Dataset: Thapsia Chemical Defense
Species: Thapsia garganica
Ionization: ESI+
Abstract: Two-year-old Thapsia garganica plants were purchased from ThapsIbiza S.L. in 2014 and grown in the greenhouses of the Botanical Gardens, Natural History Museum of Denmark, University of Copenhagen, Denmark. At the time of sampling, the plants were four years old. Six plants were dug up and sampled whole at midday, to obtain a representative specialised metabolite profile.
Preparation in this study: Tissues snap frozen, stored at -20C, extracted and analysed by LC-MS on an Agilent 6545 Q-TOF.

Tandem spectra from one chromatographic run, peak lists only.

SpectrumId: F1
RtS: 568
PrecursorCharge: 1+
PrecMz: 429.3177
m_z: [277.786, 429.316]
ab: [2, 100]

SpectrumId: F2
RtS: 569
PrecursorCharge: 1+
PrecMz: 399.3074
m_z: [74.958, 200.302, 254.731, 399.307]
ab: [9, 13, 2, 100]

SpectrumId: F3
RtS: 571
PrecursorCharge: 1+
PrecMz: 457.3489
m_z: [45.032, 457.351]
ab: [5, 100]

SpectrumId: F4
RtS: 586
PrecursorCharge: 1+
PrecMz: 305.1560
m_z: [100.869, 305.155]
ab: [12, 100]

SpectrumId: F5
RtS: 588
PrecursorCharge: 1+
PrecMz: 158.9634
m_z: [69.008]
ab: [100]
